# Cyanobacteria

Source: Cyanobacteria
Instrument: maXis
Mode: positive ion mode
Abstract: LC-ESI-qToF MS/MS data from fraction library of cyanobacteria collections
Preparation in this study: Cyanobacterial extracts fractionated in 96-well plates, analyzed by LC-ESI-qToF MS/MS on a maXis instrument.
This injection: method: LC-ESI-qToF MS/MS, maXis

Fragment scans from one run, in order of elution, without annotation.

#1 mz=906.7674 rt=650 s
MZ        INTENSITY
===================
441.0469  1.000
226.8220  0.642
494.2839  0.261
442.0459  0.255
634.5167  0.203
770.4200  0.158
904.0586  0.156
443.0553  0.152
362.7209  0.150
265.8069  0.139
294.7620  0.126
903.0695  0.108
536.9571  0.103
702.4720  0.095
430.6720  0.092
354.9155  0.089
905.0629  0.086
256.8272  0.084
390.9996  0.082
120.9197  0.079
902.9396  0.079
218.7880  0.077

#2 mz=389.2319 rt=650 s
MZ        INTENSITY
===================
374.0240  1.000
373.0139  0.940
359.0080  0.920
148.9385  0.767
387.0927  0.560
252.7287  0.540
301.7087  0.400
386.9781  0.380
256.9356  0.333
343.1074  0.320
372.0196  0.307
375.0213  0.307
386.9148  0.300
333.0038  0.293
184.7838  0.267
348.9828  0.260
386.1576  0.260
334.0077  0.247
345.0554  0.247
365.9107  0.247
301.8573  0.240
301.9506  0.240

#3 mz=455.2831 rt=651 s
MZ        INTENSITY
===================
413.0294  1.000
453.0316  0.587
452.9849  0.433
394.9460  0.427
453.0647  0.420
453.5342  0.387
288.9361  0.380
354.2260  0.380
325.9848  0.373
418.3833  0.360
279.1384  0.347
232.1511  0.340
135.0425  0.333
172.0211  0.326
412.9495  0.326
452.0500  0.326
225.0005  0.320
268.9907  0.313
409.1268  0.307
174.9131  0.300
211.0004  0.300
230.1160  0.300

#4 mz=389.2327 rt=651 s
MZ        INTENSITY
===================
374.0239  1.000
359.0059  0.511
148.9375  0.364
360.0087  0.331
373.0219  0.308
375.0262  0.308
333.0084  0.285
386.9735  0.229
320.6810  0.207
262.7672  0.180
136.0058  0.161
322.7358  0.161
330.8833  0.161
110.0412  0.157
166.9415  0.157
267.0175  0.154
140.0176  0.151
372.0269  0.144
387.1522  0.138
359.1167  0.134
355.0313  0.131
371.0190  0.131

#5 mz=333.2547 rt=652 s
MZ        INTENSITY
===================
331.0727  1.000
331.0268  0.689
330.9131  0.651
125.9957  0.623
261.0067  0.623
160.9696  0.576
187.0540  0.519
330.9557  0.509
215.1492  0.453
258.9606  0.453
197.0002  0.434
197.8609  0.424
165.0806  0.415
247.0690  0.406
183.0120  0.396
130.9210  0.387
100.0532  0.368
331.1222  0.368
294.9136  0.359
308.7204  0.359
122.9733  0.349
176.8863  0.340

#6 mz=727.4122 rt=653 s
MZ        INTENSITY
===================
226.8247  1.000
685.0488  0.934
524.5347  0.820
197.8609  0.745
725.0266  0.745
213.0160  0.585
686.0453  0.556
239.9709  0.547
294.7847  0.547
330.9774  0.547
137.9939  0.538
336.7266  0.519
194.9870  0.490
565.0746  0.481
657.7473  0.481
680.1393  0.472
207.0265  0.462
724.0263  0.443
554.7162  0.434
190.9971  0.424
218.7908  0.424
252.7443  0.424

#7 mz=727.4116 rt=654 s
MZ        INTENSITY
===================
685.0471  1.000
524.5214  0.793
686.0399  0.759
362.7198  0.701
303.9827  0.655
327.0093  0.632
725.2767  0.597
459.0914  0.574
354.0280  0.563
226.8268  0.552
401.0012  0.552
519.9534  0.540
265.8130  0.529
441.0524  0.529
725.0983  0.529
328.9941  0.517
372.9639  0.517
672.7786  0.517
167.9165  0.506
458.7212  0.506
520.8609  0.506
555.1289  0.506

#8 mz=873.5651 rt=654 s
MZ        INTENSITY
===================
441.0435  1.000
455.0528  0.793
442.0508  0.447
226.8238  0.309
456.0593  0.218
495.2863  0.216
362.7283  0.166
438.2575  0.166
667.5062  0.122
566.5695  0.114
592.9413  0.108
741.4459  0.108
314.0131  0.102
871.0719  0.102
192.9511  0.098
455.1075  0.098
595.9432  0.098
430.6628  0.096
345.0738  0.094
599.5466  0.090
426.9912  0.088
465.0389  0.088

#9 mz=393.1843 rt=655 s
MZ        INTENSITY
===================
148.9404  1.000
390.9763  0.521
324.6651  0.384
312.0708  0.370
391.0524  0.370
248.9299  0.356
253.7290  0.349
390.0344  0.343
391.0156  0.336
226.8245  0.301
373.0294  0.301
210.0801  0.295
319.7134  0.295
176.9553  0.281
376.8190  0.281
319.0345  0.267
132.0090  0.260
172.0188  0.247
288.3317  0.247
390.0016  0.247
196.9670  0.240
212.9728  0.240

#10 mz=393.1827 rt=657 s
MZ        INTENSITY
===================
148.9394  1.000
226.8234  0.844
328.9835  0.633
232.8550  0.622
389.9701  0.522
120.9613  0.511
244.0368  0.511
166.9470  0.500
245.0819  0.478
159.0271  0.467
256.9389  0.455
134.9203  0.445
258.9705  0.445
390.0329  0.445
171.9353  0.433
91.0064   0.411
165.9918  0.411
174.9371  0.411
196.0162  0.411
391.0667  0.411
158.8719  0.400
345.0555  0.400

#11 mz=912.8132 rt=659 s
MZ        INTENSITY
===================
494.2872  1.000
495.2887  0.508
496.2894  0.247
441.0477  0.160
226.8247  0.149
485.0859  0.119
910.1531  0.075
430.6680  0.072
580.8955  0.061
909.1597  0.059
911.0799  0.058
611.0804  0.057
160.0319  0.053
384.9743  0.051
480.2713  0.049
632.9754  0.049
442.0592  0.048
456.0646  0.047
611.0411  0.047
536.9277  0.046
129.9149  0.045
488.5854  0.045

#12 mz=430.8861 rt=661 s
MZ        INTENSITY
===================
226.8226  1.000
158.8743  0.293
362.7191  0.149
429.0805  0.145
428.1171  0.142
148.9392  0.135
428.0469  0.135
127.0787  0.108
415.0233  0.099
149.0530  0.086
307.1049  0.081
311.1171  0.079
429.0186  0.075
177.0082  0.072
221.0031  0.070
266.0503  0.068
265.9660  0.066
427.0285  0.066
221.8496  0.065
428.9330  0.061

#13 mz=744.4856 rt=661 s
MZ        INTENSITY
===================
337.0240  1.000
158.8742  0.391
338.0335  0.332
177.0251  0.322
243.8100  0.266
362.7196  0.263
339.0372  0.232
741.0445  0.225
199.0099  0.221
121.0336  0.197
172.9827  0.194
256.0247  0.190
308.8257  0.190
741.3670  0.190
242.7956  0.187
315.0186  0.187
330.9947  0.187
600.0243  0.187
265.8265  0.183
309.0303  0.180
314.9810  0.180
361.0119  0.180

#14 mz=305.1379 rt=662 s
MZ        INTENSITY
===================
302.9403  1.000
151.9492  0.524
153.9243  0.524
267.7040  0.495
251.0336  0.486
149.9430  0.447
305.1390  0.429
238.8478  0.419
303.0009  0.419
134.9271  0.352
210.9948  0.352
212.1171  0.352
234.9904  0.343
170.9092  0.333
302.9769  0.257

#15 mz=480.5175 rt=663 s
MZ        INTENSITY
===================
441.0493  1.000
442.0509  0.517
158.8748  0.156
148.9415  0.141
275.0089  0.127
413.0297  0.122
119.9353  0.114
184.7869  0.114
203.9021  0.110
311.7931  0.110
478.0953  0.106
170.9378  0.104
269.9901  0.104
300.9733  0.102
339.0338  0.102
312.9131  0.098
360.7245  0.098
478.2694  0.095
146.9213  0.093
178.9824  0.093
412.0168  0.089
321.0305  0.087

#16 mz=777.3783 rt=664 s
MZ        INTENSITY
===================
697.0393  1.000
698.0447  0.582
226.8244  0.379
699.0443  0.206
506.9823  0.140
430.6792  0.118
441.0511  0.110
683.0295  0.098
158.8741  0.097
494.2825  0.097
362.7180  0.094
202.9929  0.088
265.8130  0.076
775.4384  0.076
641.0021  0.074
192.9868  0.073
150.9967  0.070
263.0089  0.068
644.4651  0.068
218.0058  0.067
495.2870  0.064
732.9824  0.063

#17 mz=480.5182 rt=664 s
MZ        INTENSITY
===================
441.0498  1.000
148.9376  0.258
442.0466  0.230
240.1371  0.176
478.9649  0.152
282.8991  0.126
337.0366  0.120
188.9109  0.114
122.0266  0.112
345.7053  0.108
140.8967  0.106
275.9043  0.106
342.9521  0.104
356.6744  0.102
433.0411  0.100
323.8943  0.096
381.1470  0.094
125.0641  0.092
134.9269  0.090
267.9379  0.090
476.9832  0.090
409.1104  0.088

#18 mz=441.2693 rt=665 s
MZ        INTENSITY
===================
438.2555  1.000
439.2582  0.705
314.9806  0.051
370.9613  0.046
371.9597  0.044
438.9817  0.043
358.9544  0.039
437.9902  0.039
438.3801  0.036
377.0190  0.032
438.3299  0.032
439.0961  0.032
439.0601  0.031
172.9797  0.030
388.9448  0.029
234.8741  0.029
293.9373  0.029
438.8650  0.029
133.0070  0.028
188.9957  0.028
439.1842  0.028
183.0361  0.027

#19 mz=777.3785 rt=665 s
MZ        INTENSITY
===================
697.0371  1.000
698.0427  0.513
699.0573  0.133
683.0324  0.093
158.8732  0.086
226.8230  0.072
564.0031  0.070
429.0752  0.062
775.4330  0.062
494.2766  0.060
227.8255  0.058
300.8003  0.058
775.1124  0.057
308.9454  0.048
171.0233  0.047
684.0571  0.044
318.9840  0.044
341.1018  0.044
462.0597  0.042
506.9698  0.041
230.9766  0.041
122.0222  0.040

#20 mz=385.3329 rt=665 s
MZ        INTENSITY
===================
143.9995  1.000
242.1455  0.156
144.9995  0.139
190.9695  0.104
252.7251  0.099
383.0440  0.096
248.9670  0.094
117.0061  0.089
141.1187  0.084
232.8473  0.083
240.1331  0.083
382.2273  0.081
146.0045  0.078
382.1106  0.078
383.0125  0.073
221.0351  0.067
243.1639  0.065
383.3674  0.065
250.0855  0.064
255.0798  0.064
342.0110  0.064
114.9904  0.062

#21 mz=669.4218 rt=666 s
MZ        INTENSITY
===================
667.1036  1.000
226.8225  0.614
666.0969  0.552
667.0214  0.552
311.1199  0.528
666.2309  0.514
667.1652  0.310
344.0506  0.295
283.1086  0.290
625.5900  0.276
666.0613  0.267
238.7674  0.257
342.0649  0.252
466.1111  0.248
311.1818  0.243
349.9303  0.243
351.0287  0.243
650.0330  0.243
313.1251  0.238
431.6928  0.233
128.8830  0.228
294.7972  0.228

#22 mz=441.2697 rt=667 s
MZ        INTENSITY
===================
438.2559  1.000
439.2588  0.922
370.9510  0.113
441.2652  0.070
437.9921  0.063
214.1320  0.058
439.0889  0.057
372.9554  0.052
188.9875  0.047
314.9788  0.044
374.9596  0.043
356.9187  0.042
394.1004  0.041
439.3581  0.040
206.8976  0.040
235.0754  0.040
259.2293  0.038
372.6715  0.038
414.2478  0.037
395.1514  0.037
434.7522  0.037
93.0191   0.036

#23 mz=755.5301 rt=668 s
MZ        INTENSITY
===================
313.0394  1.000
226.8259  0.847
245.0139  0.827
413.0384  0.776
753.2610  0.776
472.8367  0.725
474.8218  0.714
222.9528  0.704
753.1255  0.704
721.1472  0.592
523.0282  0.572
185.7859  0.561
296.0454  0.561
753.0917  0.551
331.0029  0.541
473.8925  0.531
177.0001  0.521
393.0788  0.521
463.0251  0.521
311.0264  0.500
415.0324  0.500
144.0114  0.490

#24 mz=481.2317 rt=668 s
MZ        INTENSITY
===================
441.0506  1.000
442.0532  0.338
98.9274   0.211
413.0368  0.134
113.0726  0.125
210.9873  0.117
242.7891  0.117
435.1110  0.113
434.1972  0.101
226.8213  0.099
464.2928  0.099
279.9233  0.097
209.0031  0.093
307.0315  0.089
478.2475  0.089
403.0629  0.087
438.2058  0.087
166.9360  0.083
299.0336  0.083
243.8066  0.081
460.0682  0.081
211.9955  0.077

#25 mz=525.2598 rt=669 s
MZ        INTENSITY
===================
522.2996  1.000
455.0575  0.522
485.0898  0.267
456.0550  0.238
523.3011  0.236
320.6828  0.172
457.0699  0.138
240.9672  0.136
339.2021  0.133
479.0481  0.131
141.0906  0.129
199.0594  0.129
336.9640  0.126
175.0500  0.124
184.7898  0.124
484.0849  0.124
343.0335  0.121
364.9828  0.121
486.1017  0.119
241.1339  0.109
330.9667  0.109
335.1482  0.109

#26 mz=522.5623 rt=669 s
MZ        INTENSITY
===================
455.0530  1.000
456.0602  0.647
519.2760  0.574
254.1323  0.527
457.0910  0.454
520.2831  0.413
521.0190  0.407
485.0482  0.393
520.1151  0.387
492.0072  0.367
504.3036  0.367
291.0769  0.353
351.0441  0.353
207.0009  0.347
387.7851  0.347
375.7499  0.340
503.0840  0.340
184.7828  0.327
226.8196  0.327
356.6899  0.307
434.0066  0.307
477.0868  0.307

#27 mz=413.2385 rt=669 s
MZ        INTENSITY
===================
370.9542  1.000
342.9420  0.565
371.9583  0.395
300.9727  0.373
119.0224  0.356
141.0672  0.345
210.9950  0.333
278.9263  0.333
295.1431  0.333
144.9129  0.311
410.9940  0.311
411.1075  0.305
107.9070  0.288
368.2127  0.277
286.9218  0.271
410.0736  0.266
172.0163  0.260
410.9400  0.260
410.1767  0.243
364.1631  0.237
349.1132  0.232
301.9751  0.215

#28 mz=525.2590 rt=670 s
MZ        INTENSITY
===================
522.3038  1.000
455.0571  0.635
523.3091  0.627
485.0851  0.337
270.1669  0.329
456.0601  0.310
226.8397  0.214
492.2610  0.210
125.0333  0.206
184.7883  0.206
390.9883  0.198
493.3190  0.194
107.0246  0.190
273.0975  0.190
254.1545  0.179
283.1709  0.179
370.9447  0.179
422.8999  0.179
265.8169  0.175
438.9145  0.175
321.0522  0.171
226.1212  0.167

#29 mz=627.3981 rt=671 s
MZ        INTENSITY
===================
341.0179  1.000
342.0196  0.427
624.3107  0.196
309.0397  0.163
625.1005  0.114
624.0352  0.107
539.1406  0.099
625.0468  0.093
624.1110  0.085
343.0176  0.075
337.0483  0.072
310.0433  0.070
315.0327  0.064
123.0264  0.060
137.9871  0.058
520.3212  0.056
218.9971  0.051
238.9877  0.051
255.0867  0.051
436.8209  0.051
454.0815  0.049
344.0587  0.048

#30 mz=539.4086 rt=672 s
MZ        INTENSITY
===================
260.9994  1.000
262.0002  0.209
536.2759  0.102
537.2735  0.079
226.8188  0.048
122.0263  0.036
537.0130  0.035
265.8141  0.028
129.9151  0.027
537.1003  0.027
470.0694  0.027
263.0001  0.025
537.0247  0.024
467.0836  0.022
395.9952  0.022
537.3224  0.021
536.9297  0.020
374.0831  0.019
536.0172  0.019
53.9575   0.019
402.0341  0.018
411.0128  0.018

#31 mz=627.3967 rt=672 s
MZ        INTENSITY
===================
341.0171  1.000
625.0282  0.310
342.0204  0.244
624.1235  0.169
522.2899  0.165
624.0173  0.163
507.2299  0.141
625.3125  0.126
520.2838  0.122
624.3197  0.122
226.8218  0.111
450.0814  0.111
454.0777  0.103
472.1221  0.103
469.0788  0.101
325.0311  0.099
420.6576  0.099
216.7953  0.097
310.0646  0.097
341.0956  0.097
352.9068  0.097
349.0186  0.095

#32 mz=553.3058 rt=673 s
MZ        INTENSITY
===================
496.9972  1.000
498.0017  0.336
551.0427  0.272
551.3214  0.219
550.3157  0.198
440.9661  0.151
208.9017  0.105
234.9115  0.071
222.9046  0.058
158.8793  0.054
252.9030  0.053
296.1609  0.053
464.2498  0.051
550.0779  0.050
499.0026  0.048
172.9829  0.047
441.9749  0.045
108.0208  0.044
217.9977  0.044
367.2137  0.044
402.1139  0.040
511.0581  0.040

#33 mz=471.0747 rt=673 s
MZ        INTENSITY
===================
469.0630  1.000
172.0186  0.390
469.1157  0.178
226.8217  0.131
115.9865  0.128
471.0760  0.100
336.7347  0.091
149.0483  0.084
427.0289  0.078
384.1246  0.076
318.0196  0.075
447.6584  0.075
274.9583  0.073
369.0454  0.073
150.9532  0.072
202.9152  0.072
174.9162  0.067
328.9878  0.067
431.0292  0.067
204.8692  0.065
265.8140  0.065
431.1076  0.065

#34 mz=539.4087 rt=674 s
MZ        INTENSITY
===================
260.9996  1.000
262.0030  0.169
537.2745  0.054
469.0639  0.052
536.2720  0.049
537.0834  0.036
537.0405  0.031
537.1418  0.023
537.3149  0.022
265.8104  0.022
270.8265  0.022
336.7400  0.022
467.0765  0.021
129.9128  0.020
158.8726  0.020
226.8217  0.020
537.5710  0.018
108.0234  0.017

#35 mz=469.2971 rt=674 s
MZ        INTENSITY
===================
172.0180  1.000
467.2719  0.920
466.2682  0.704
466.0587  0.600
115.9525  0.536
285.8697  0.448
267.8867  0.424
283.0138  0.424
467.0377  0.424
271.0046  0.416
333.7521  0.416
466.9577  0.408
419.2595  0.400
466.5491  0.400
182.0880  0.392
293.0285  0.384
244.9389  0.376
427.0456  0.368
200.8409  0.360
252.7448  0.360
260.9944  0.360
265.8242  0.360

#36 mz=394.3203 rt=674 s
MZ        INTENSITY
===================
134.0215  1.000
322.0770  0.579
256.1331  0.443
232.8553  0.393
350.9814  0.386
135.0359  0.372
158.8743  0.372
226.8238  0.372
263.0646  0.364
173.0561  0.336
323.0690  0.300
107.9071  0.293
324.0796  0.293
328.8251  0.293
392.7405  0.293
251.7182  0.286
286.9354  0.286
225.0071  0.279
325.0131  0.272
365.4359  0.272
132.0137  0.264
305.0036  0.264

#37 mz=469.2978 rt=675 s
MZ        INTENSITY
===================
265.8128  1.000
115.9880  0.852
466.2775  0.755
467.2627  0.691
328.9861  0.510
131.9246  0.394
173.0218  0.368
231.0076  0.355
129.9226  0.348
399.9511  0.342
50.9031   0.316
466.8644  0.303
404.9306  0.297
285.8732  0.290
467.0494  0.290
150.0407  0.284
337.9219  0.284
412.9021  0.284
428.0406  0.284
197.8614  0.278
287.2118  0.278
269.8631  0.271

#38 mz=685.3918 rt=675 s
MZ        INTENSITY
===================
683.0469  1.000
226.8206  0.163
359.0103  0.163
165.9920  0.140
311.0109  0.134
362.7300  0.134
339.0160  0.117
107.9030  0.115
400.9740  0.113
419.0870  0.113
560.6027  0.113
662.5781  0.110
360.0190  0.108
480.7658  0.108
301.0428  0.106
539.1540  0.106
243.0066  0.104
306.9693  0.104
420.9840  0.104
648.5636  0.104
682.0869  0.104
682.9344  0.104

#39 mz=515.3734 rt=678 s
MZ        INTENSITY
===================
236.9772  1.000
193.0116  0.855
194.0137  0.128
237.9792  0.108
226.8223  0.048
243.8060  0.035
513.1207  0.033
195.0152  0.030
512.1163  0.027
143.8758  0.025
472.8293  0.024
471.8459  0.022
431.0378  0.021
158.8773  0.020
150.0432  0.020
477.0517  0.020
507.0691  0.020
455.4268  0.019
305.0281  0.018
444.9863  0.017
250.9112  0.017
512.1849  0.017

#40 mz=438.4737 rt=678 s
MZ        INTENSITY
===================
400.0986  1.000
298.1752  0.679
228.9446  0.655
297.9589  0.655
280.1171  0.643
241.2581  0.631
399.8798  0.595
268.8807  0.559
436.1198  0.524
265.8238  0.512
214.1300  0.476
233.9767  0.476
325.0779  0.476
359.0086  0.476
369.0151  0.464
408.1672  0.464
186.1145  0.452
371.9465  0.452
134.0970  0.440
313.0982  0.440
302.0550  0.428
375.3385  0.428

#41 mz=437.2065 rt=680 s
MZ        INTENSITY
===================
370.9567  1.000
252.7358  0.669
320.6866  0.515
435.0976  0.469
148.9393  0.454
300.8110  0.431
184.7862  0.385
336.9543  0.385
434.9720  0.385
153.0058  0.331
239.0085  0.331
188.9802  0.308
251.0344  0.308
366.9704  0.308
371.9595  0.308
434.0869  0.308
430.1550  0.300
139.0432  0.292
242.1397  0.285
380.0121  0.285
256.9237  0.277
396.0553  0.269

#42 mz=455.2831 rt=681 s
MZ        INTENSITY
===================
453.2701  1.000
452.2633  0.657
414.0410  0.364
452.9467  0.347
451.9995  0.256
122.0293  0.240
253.0171  0.231
385.9675  0.231
413.0306  0.231
384.8542  0.227
231.9398  0.223
243.8074  0.202
172.0165  0.190
141.0532  0.186
413.1086  0.186
424.4029  0.186
453.0138  0.186
204.8665  0.182
208.8053  0.178
359.1669  0.178
174.9164  0.173
282.8167  0.173

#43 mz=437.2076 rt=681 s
MZ        INTENSITY
===================
434.0469  1.000
226.8219  0.515
435.0416  0.508
160.0449  0.430
184.7874  0.422
122.0227  0.383
281.0111  0.383
188.9117  0.375
434.9406  0.375
314.9804  0.367
145.0065  0.351
280.0107  0.351
393.0798  0.312
392.8710  0.297
141.9333  0.289
209.9738  0.281
301.0292  0.281
320.6872  0.273
369.0839  0.273
434.5176  0.273
434.1300  0.266
370.9585  0.227

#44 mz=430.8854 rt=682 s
MZ        INTENSITY
===================
226.8245  1.000
429.0748  0.319
429.1277  0.269
158.8755  0.254
362.7379  0.168
428.9372  0.142
227.8330  0.126
311.1140  0.122
185.1850  0.112
428.9741  0.108
133.0156  0.106
374.9957  0.104
90.9326   0.100
148.9392  0.100
204.9718  0.100
294.7717  0.098
327.0209  0.098
340.9270  0.098
190.9950  0.090
215.0186  0.090
159.0273  0.088
401.1098  0.088

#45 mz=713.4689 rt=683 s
MZ        INTENSITY
===================
711.0342  1.000
711.1829  0.957
710.0919  0.728
711.1070  0.543
669.1069  0.486
275.0133  0.478
171.0449  0.457
661.4171  0.450
175.8594  0.435
149.9434  0.421
229.9238  0.414
312.7745  0.393
232.9465  0.378
324.9131  0.371
435.0526  0.357
121.0338  0.350
226.8278  0.350
341.0188  0.350
236.0165  0.343
369.0610  0.343
109.0382  0.336
299.0655  0.336

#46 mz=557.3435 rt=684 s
MZ        INTENSITY
===================
555.1185  1.000
376.9762  0.686
517.0464  0.482
554.0649  0.471
554.5607  0.471
430.6796  0.372
554.2783  0.352
552.2996  0.276
203.9057  0.253
294.7614  0.245
554.9510  0.237
362.7388  0.230
91.0049   0.218
108.0231  0.218
554.9942  0.215
216.8076  0.207
227.1309  0.203
515.0309  0.203
554.1812  0.203
107.9074  0.195
236.9825  0.195
277.0535  0.192

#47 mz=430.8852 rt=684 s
MZ        INTENSITY
===================
226.8256  1.000
429.1308  0.483
164.9980  0.286
176.9877  0.143
429.0772  0.126
429.0157  0.122
428.0030  0.112
90.9233   0.108
163.0221  0.108
189.9934  0.108
205.0075  0.095
428.9330  0.089
411.1268  0.082
158.8721  0.081
385.0266  0.080
428.0736  0.076
135.0063  0.072
252.0345  0.071
152.9707  0.070
212.0312  0.069
311.1216  0.069
345.0789  0.069

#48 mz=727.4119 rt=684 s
MZ        INTENSITY
===================
685.0479  1.000
725.1419  0.977
725.0877  0.886
686.0479  0.784
725.0685  0.750
210.9841  0.704
469.0901  0.704
181.0219  0.682
147.0015  0.647
298.9903  0.625
281.9515  0.602
141.9383  0.591
160.9270  0.580
433.0105  0.580
320.6805  0.568
447.0580  0.568
556.8947  0.557
292.9782  0.545
301.0470  0.545
223.0057  0.534
591.0519  0.523
599.1079  0.523

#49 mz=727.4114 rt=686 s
MZ        INTENSITY
===================
685.0405  1.000
725.1004  0.767
725.1417  0.709
592.4775  0.553
122.0338  0.544
346.9769  0.544
362.7256  0.544
575.0308  0.544
725.5529  0.524
318.0381  0.515
90.9252   0.505
244.9738  0.505
297.0091  0.505
239.9597  0.476
430.6711  0.476
687.9142  0.476
699.1810  0.476
725.0566  0.476
725.4243  0.476
371.0014  0.466
451.9283  0.466
711.0855  0.466

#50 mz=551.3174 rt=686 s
MZ        INTENSITY
===================
551.3228  1.000
549.0801  0.891
480.9998  0.530
549.3148  0.394
479.0197  0.372
481.9892  0.366
129.9154  0.323
211.0072  0.323
296.1597  0.290
509.2758  0.290
165.9949  0.284
212.8893  0.279
175.0666  0.273
540.5880  0.273
128.0316  0.268
548.2496  0.268
413.0284  0.262
130.0878  0.257
297.0041  0.251
533.1039  0.251
298.1765  0.246
122.0273  0.240

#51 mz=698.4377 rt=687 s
MZ        INTENSITY
===================
226.8216  1.000
696.2628  0.921
566.5622  0.889
430.6646  0.768
136.0389  0.600
696.1977  0.516
695.6299  0.489
362.7275  0.479
311.1170  0.405
696.7795  0.332
501.0994  0.311
570.3804  0.311
199.8533  0.284
441.0155  0.284
694.6077  0.284
246.9921  0.279
175.8570  0.268
326.6942  0.268
301.9772  0.263
345.0050  0.263
696.6431  0.258
218.8830  0.253

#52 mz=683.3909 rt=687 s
MZ        INTENSITY
===================
226.8283  1.000
528.7272  0.988
681.0402  0.953
495.2971  0.777
476.8760  0.741
275.0080  0.718
419.0813  0.694
249.0186  0.659
192.0054  0.636
535.1724  0.624
232.9833  0.612
600.1287  0.612
679.1194  0.612
680.1611  0.612
153.0427  0.600
305.1051  0.600
615.0274  0.600
165.0353  0.577
234.9974  0.577
376.9979  0.577
420.0836  0.577
598.8625  0.577

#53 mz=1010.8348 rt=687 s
MZ        INTENSITY
===================
494.2870  1.000
495.2892  0.394
226.8203  0.109
496.2917  0.087
702.4824  0.069
198.8816  0.065
265.8184  0.054
492.4461  0.050
469.6598  0.049
1008.1346 0.049
563.1027  0.048
246.2830  0.048
229.0263  0.047
592.5517  0.047
767.0392  0.047
242.1460  0.046
370.9515  0.046
308.9351  0.044
370.9783  0.044
430.7164  0.043
488.5873  0.043
244.9738  0.042

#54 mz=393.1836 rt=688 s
MZ        INTENSITY
===================
148.9383  1.000
390.0366  0.654
158.8758  0.408
390.9690  0.377
391.0220  0.377
348.9975  0.361
123.0086  0.338
389.9750  0.338
226.8303  0.331
113.0071  0.323
390.1780  0.315
328.7993  0.308
360.0523  0.308
374.7598  0.292
223.0449  0.284
329.0698  0.277
321.2192  0.269
391.0919  0.262

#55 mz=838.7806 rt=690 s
MZ        INTENSITY
===================
226.8873  1.000
836.3505  0.581
835.3500  0.343
702.6627  0.253
566.7271  0.244
771.2628  0.221
431.7904  0.194
722.2698  0.168
567.7673  0.166
818.3588  0.166
817.3495  0.159
495.4183  0.157
239.0873  0.154
834.3952  0.150
265.9012  0.147
522.2434  0.138
348.1154  0.136
309.8993  0.129
370.1776  0.127
430.7838  0.127
431.1392  0.127
634.6878  0.124

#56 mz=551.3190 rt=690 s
MZ        INTENSITY
===================
282.2367  1.000
549.2587  0.875
281.8494  0.854
481.1224  0.792
130.1208  0.760
548.4493  0.760
549.2128  0.739
254.2078  0.625
283.2409  0.593
188.0495  0.573
287.0708  0.573
280.9951  0.521
364.1020  0.521
150.0876  0.510
253.9778  0.500
270.2362  0.500
427.0951  0.500
275.0844  0.490
508.3941  0.490
549.4527  0.490
467.0554  0.469
166.0385  0.458

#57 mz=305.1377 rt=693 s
MZ        INTENSITY
===================
303.0703  1.000
195.7769  0.577
231.9993  0.577
212.1777  0.564
197.0789  0.513
287.0202  0.513
303.0172  0.513
133.9162  0.500
303.1405  0.500
238.8790  0.449
244.0597  0.449

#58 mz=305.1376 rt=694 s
MZ        INTENSITY
===================
301.9586  1.000
302.9347  1.000
302.9659  0.867
300.9561  0.832
305.1395  0.673
303.0237  0.655
93.9502   0.593
158.8844  0.549
259.2495  0.478
134.9274  0.380
175.8569  0.380
233.9888  0.372
243.8011  0.372
297.0737  0.372
209.0352  0.363
107.9051  0.354
240.9060  0.354
244.9391  0.354
240.0270  0.345
302.0169  0.345
219.0474  0.336
234.9543  0.336

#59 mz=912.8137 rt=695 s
MZ        INTENSITY
===================
494.2845  1.000
495.2878  0.411
226.8253  0.157
909.1456  0.115
496.2957  0.108
470.0639  0.089
469.0561  0.078
846.9888  0.077
370.9700  0.071
880.0604  0.071
385.0297  0.067
438.9025  0.067
655.0942  0.064
496.0268  0.062
590.9056  0.062
146.9843  0.061
311.0812  0.060
309.1129  0.056
430.8477  0.056
592.9476  0.056
869.0353  0.055
442.0396  0.054

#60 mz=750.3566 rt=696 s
MZ        INTENSITY
===================
708.9793  1.000
710.9767  0.445
709.9810  0.395
711.9837  0.183
712.9753  0.078
694.9571  0.064
692.9592  0.048
366.1012  0.041
654.9589  0.038
226.8247  0.038
683.0335  0.037
693.9570  0.037
391.1257  0.034
747.0953  0.033
520.9225  0.032
447.6508  0.031
267.0518  0.030
326.8764  0.030
388.9613  0.028
417.0343  0.028
488.5504  0.028
685.6131  0.028
